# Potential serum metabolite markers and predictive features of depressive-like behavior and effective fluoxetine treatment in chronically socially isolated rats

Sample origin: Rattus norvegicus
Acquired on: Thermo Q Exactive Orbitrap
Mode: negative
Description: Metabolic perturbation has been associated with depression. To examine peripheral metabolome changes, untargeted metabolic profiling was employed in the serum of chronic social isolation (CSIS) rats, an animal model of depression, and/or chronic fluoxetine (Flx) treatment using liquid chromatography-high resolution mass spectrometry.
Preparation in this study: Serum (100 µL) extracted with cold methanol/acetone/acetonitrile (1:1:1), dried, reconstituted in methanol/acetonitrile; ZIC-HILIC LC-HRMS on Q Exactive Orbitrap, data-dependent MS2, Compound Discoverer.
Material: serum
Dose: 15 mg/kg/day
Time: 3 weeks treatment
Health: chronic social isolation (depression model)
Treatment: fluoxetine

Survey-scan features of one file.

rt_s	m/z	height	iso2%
890	89.0345	3.0e4	-
890	89.0406	1.2e4	-
890	253.1195	1.0e4	-
890	127.0048	8.8e3	-
893	201.1364	2.8e5	-
893	294.9533	1.4e4	-
893	406.9673	8.4e3	-
896	194.9248	3.0e4	-
896	77.0157	1.2e4	-
896	326.9031	1.2e4	-
896	511.7921	9.6e3	-
896	256.9367	8.0e3	-
896	383.0057	7.5e3	-
899	235.9264	1.8e5	-
899	112.9387	1.1e5	-
899	352.8534	5.4e4	-
899	469.7809	4.8e4	-
899	660.7093	3.0e4	-
899	348.8593	2.0e4	-
899	180.9005	1.9e4	-
899	362.8756	1.8e4	-
899	207.9318	1.6e4	-
899	274.8588	1.6e4	-
899	249.9420	1.4e4	-
899	338.8592	1.3e4	-
903	89.0020	5.4e4	-
903	712.1617	1.3e4	-
903	129.0057	1.3e4	-
903	304.9087	1.3e4	-
903	159.1036	1.2e4	-
903	169.9056	1.1e4	-
903	101.9820	1.1e4	-
903	208.9615	9.3e3	-
903	128.0729	8.3e3	-
906	89.0472	7.3e4	-
906	66.0097	6.3e4	-
906	195.0893	5.0e4	-
906	270.9921	2.6e4	-
906	102.9898	2.2e4	-
906	132.9824	1.8e4	-
906	338.9795	1.3e4	-
909	274.1408	4.1e4	-
909	135.9462	1.7e4	-
909	182.8974	8.1e3	-
909	150.9481	7.4e3	-
913	203.0055	4.9e4	-
913	272.9589	1.3e4	-
916	217.1197	5.3e4	-
916	221.0607	4.4e4	-
916	226.9664	3.7e4	-
916	223.1091	2.8e4	-
916	315.1673	2.3e4	-
916	171.9873	8.2e3	-
919	126.9372	4.4e5	-
919	247.0309	2.0e5	-
919	130.9848	1.3e5	-
919	159.9803	1.2e5	4
919	239.0169	9.3e4	-
919	66.0097	6.5e4	-
919	283.1047	5.3e4	-
919	214.1315	4.5e4	-
919	243.0238	3.2e4	-
919	269.0126	3.0e4	-
919	254.1123	2.3e4	-
919	249.0266	1.5e4	-
919	260.9982	1.5e4	-
919	175.9695	1.2e4	-
919	171.1036	9.6e3	-
919	240.9468	8.6e3	-
922	129.0207	3.2e4	-
922	172.9950	2.3e4	-
922	148.9507	1.7e4	-
926	235.9264	1.9e5	-
926	187.1207	6.6e4	-
926	207.9318	2.9e4	-
926	315.0184	1.3e4	-
926	233.9306	1.3e4	-
926	136.9110	1.2e4	-
926	204.0059	9.8e3	-
926	205.0029	9.0e3	-
926	299.9186	8.2e3	-
926	178.8160	7.8e3	-
926	267.0722	7.6e3	-
929	89.0036	4.0e4	-
929	257.1258	3.0e4	-
929	112.9912	1.6e4	-
929	122.0737	1.0e4	-
932	86.0002	1.6e5	-
932	89.0473	4.8e4	-
932	286.1884	4.1e4	-
932	157.0003	3.5e4	-
932	213.0999	2.3e4	-
932	131.9857	1.9e4	-
932	213.9111	1.9e4	-
932	118.0173	9.0e3	-
936	146.9671	4.0e5	-
936	101.0254	2.6e5	-
936	91.0293	2.1e5	-
936	135.9722	2.5e4	-
936	211.9140	2.4e4	-
